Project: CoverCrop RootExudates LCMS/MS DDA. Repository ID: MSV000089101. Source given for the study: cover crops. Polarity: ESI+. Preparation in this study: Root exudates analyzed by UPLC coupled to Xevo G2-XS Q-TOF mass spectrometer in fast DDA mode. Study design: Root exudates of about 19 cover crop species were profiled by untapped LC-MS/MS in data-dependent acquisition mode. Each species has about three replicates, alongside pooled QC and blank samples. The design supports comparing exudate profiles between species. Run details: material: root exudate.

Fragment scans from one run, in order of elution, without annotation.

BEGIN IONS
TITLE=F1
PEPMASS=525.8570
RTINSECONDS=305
114.0920 100
128.0723 7
196.1716 12
209.1622 10
210.1461 14
227.1740 20
228.1619 35
268.2146 25
268.7128 10
275.2021 8
276.7326 10
314.2422 7
322.2467 10
323.2325 9
324.7577 30
325.2644 14
333.2685 13
340.2588 21
341.2353 18
341.2536 13
342.2509 7
354.2380 7
358.2685 7
381.2998 41
381.8006 14
388.2846 7
388.7878 8
396.7947 8
397.2983 17
436.3296 10
439.3629 10
450.2481 7
453.3477 20
453.8359 9
454.3227 8
454.3448 7
END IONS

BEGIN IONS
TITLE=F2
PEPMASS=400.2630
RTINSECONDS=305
59.0465 9
59.0514 33
82.0692 7
85.0705 10
87.0451 17
89.0617 100
101.0627 11
103.0764 76
103.0834 15
104.0842 7
105.0311 8
112.1139 14
114.0936 42
117.0934 6
121.1029 6
129.1071 7
131.1143 8
133.0883 19
134.1058 6
144.1085 7
147.1050 67
149.0227 12
149.0308 13
149.0794 6
161.1202 12
177.0964 7
189.1196 12
191.0833 7
205.1419 11
210.1543 8
301.1405 8
318.2046 7
343.3149 9
354.1461 7
357.7316 8
382.1822 7
END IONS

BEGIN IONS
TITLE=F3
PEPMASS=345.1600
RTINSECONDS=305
112.1116 7
112.1168 2
113.1012 3
114.0930 18
125.0993 3
136.0417 3
138.1315 2
141.1177 3
157.0791 2
157.0890 3
182.1579 2
196.1358 4
196.1652 3
209.1661 4
215.1260 54
216.1290 5
216.1387 3
217.0480 3
229.1064 34
233.1315 4
245.1438 5
246.1418 2
255.1668 3
263.1636 3
264.0938 2
264.1588 3
265.1696 2
268.2242 3
274.1752 4
286.2350 2
287.1464 100
288.1528 6
304.2413 2
309.1639 2
315.2036 3
326.2848 3
END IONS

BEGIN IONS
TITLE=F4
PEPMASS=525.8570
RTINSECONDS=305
100.1131 7
114.0930 100
196.1711 6
209.1649 16
210.1509 28
227.1769 28
228.1613 42
244.2065 9
245.1833 7
268.2148 19
268.2326 6
268.7150 10
275.2060 6
276.7250 8
283.7221 7
322.2493 12
324.7540 24
324.7687 10
325.2593 20
340.2580 16
340.7570 8
341.2457 31
381.2988 28
381.7951 15
388.2895 10
396.8035 10
397.2948 13
397.7942 8
435.3344 7
444.8302 10
445.8330 6
453.3514 13
453.8318 8
453.8475 7
454.3361 21
516.8767 6
END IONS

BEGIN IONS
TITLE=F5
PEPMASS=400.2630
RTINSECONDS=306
59.0489 35
59.0542 9
87.0419 9
89.0594 97
89.0656 56
101.0609 17
101.0657 8
103.0751 100
112.1163 44
114.0923 67
117.0918 15
123.0980 10
128.0713 8
128.0827 8
133.0875 27
138.0864 9
138.1283 9
145.0920 8
147.1024 96
149.0255 9
150.0311 11
155.1315 11
182.0485 8
208.0714 8
209.1673 8
213.2000 8
214.1148 7
237.1025 10
242.1747 8
244.1091 8
252.2034 10
276.1367 8
300.2160 11
310.2359 12
318.1776 13
382.3202 8
END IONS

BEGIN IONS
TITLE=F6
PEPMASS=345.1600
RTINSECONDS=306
100.1151 4
111.0481 2
112.1128 3
113.0859 2
114.0914 6
116.0750 4
125.0938 2
136.0406 2
145.0272 2
148.0787 2
157.0912 2
166.1214 2
195.1659 3
196.1427 2
196.1714 4
211.1376 2
213.1922 2
215.1269 39
216.1325 3
216.1447 2
217.1724 3
218.1173 3
229.1067 18
233.1268 3
245.1338 5
263.1382 4
264.1611 2
268.2246 3
286.2417 2
287.1484 100
288.1454 5
288.1606 4
315.2162 2
327.2188 3
328.2432 2
345.1627 4
END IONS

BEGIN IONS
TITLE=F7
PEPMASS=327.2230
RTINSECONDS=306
83.0888 7
85.0667 4
93.0651 3
93.0775 4
96.0807 6
98.0957 9
100.1129 16
112.0823 4
112.1120 6
114.0923 100
117.1456 5
120.0520 6
121.1085 5
126.0894 5
126.0969 3
128.0775 6
138.1299 13
155.1281 10
155.1415 6
166.1230 5
170.1680 4
182.1562 4
184.1738 34
196.1730 14
204.9811 29
209.1697 19
210.1445 6
210.1579 12
213.1934 12
213.2049 5
214.2049 6
230.2389 4
245.1355 6
246.1530 4
266.0863 4
281.2228 6
END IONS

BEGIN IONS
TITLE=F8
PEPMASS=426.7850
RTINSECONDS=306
96.0849 7
100.1116 13
100.1188 4
112.1148 7
114.0922 100
115.0936 7
130.0912 5
155.1359 5
166.1331 7
182.1538 9
196.1770 10
209.1623 9
209.1700 7
209.1783 6
210.1471 10
210.1568 24
213.1973 12
220.1905 8
227.1748 13
228.1640 11
241.1914 8
247.1447 6
253.1612 4
255.2145 4
268.2086 5
268.2167 8
268.7192 5
276.7275 6
296.1812 13
296.1977 5
322.2574 5
323.2318 4
326.2745 4
326.2852 4
341.2454 5
354.2637 4
END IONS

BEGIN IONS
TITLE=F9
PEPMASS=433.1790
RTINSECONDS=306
112.1111 28
112.1179 22
114.0924 100
155.0710 18
182.1557 10
187.1140 10
201.0773 16
209.1695 12
210.1445 11
212.1788 12
213.2003 17
245.1002 13
245.1163 10
253.1503 13
255.1207 11
259.0832 10
261.1497 10
262.1855 19
265.2331 19
274.1778 11
275.1455 12
276.7359 10
277.2338 10
285.1746 10
304.7471 17
304.7652 22
317.1572 10
323.2312 11
323.2529 11
333.1529 13
343.1702 12
347.1650 74
347.1845 36
361.1879 48
361.2930 14
361.3232 14
END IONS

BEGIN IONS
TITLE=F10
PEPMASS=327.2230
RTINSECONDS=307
93.0713 4
96.0841 20
100.0799 7
100.1141 39
110.0644 5
112.1101 4
112.1201 5
114.0912 100
114.1011 14
115.0953 10
128.0762 6
155.1319 18
160.9943 5
166.1270 8
169.1482 5
170.1628 7
182.1530 14
182.1634 5
184.0794 9
184.1730 14
196.1674 15
196.1749 6
197.1746 4
204.9814 35
209.1642 4
210.1479 6
210.1556 14
213.1843 4
213.2008 13
226.2027 4
228.1478 4
245.1096 7
245.1317 13
246.1218 7
246.1434 5
322.2473 5
END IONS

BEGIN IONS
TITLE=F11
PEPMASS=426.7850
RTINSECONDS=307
83.0932 4
100.1099 6
100.1210 5
112.0748 3
112.1122 8
114.0916 100
115.0992 6
130.0883 3
132.1019 3
159.1474 3
182.1528 3
184.1325 4
195.1581 4
196.1725 9
209.1641 8
209.1764 5
210.1492 14
210.1641 5
211.1485 4
211.1565 4
212.1728 3
213.2016 7
227.1747 6
228.1605 13
245.1934 3
255.2122 5
268.1985 3
268.2128 4
276.7204 4
296.1840 20
297.1991 3
297.2559 4
322.2475 3
322.2595 3
323.2439 3
341.2473 3
END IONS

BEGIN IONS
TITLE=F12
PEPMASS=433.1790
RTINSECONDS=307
83.0895 8
100.1092 12
100.1182 17
112.1142 27
114.0904 64
114.0974 29
139.0392 10
155.0721 18
156.1504 13
173.1169 7
182.1541 20
209.1691 9
210.1467 20
220.1889 17
226.1816 9
228.1562 10
236.1008 9
248.2136 10
259.1158 25
262.1835 12
265.2310 10
273.1039 9
274.2304 22
275.1519 9
289.1547 14
300.1595 10
304.7585 15
333.1436 12
333.1583 14
333.2172 8
337.2091 7
347.1714 100
358.2644 8
361.1795 28
379.3127 9
389.2501 17
END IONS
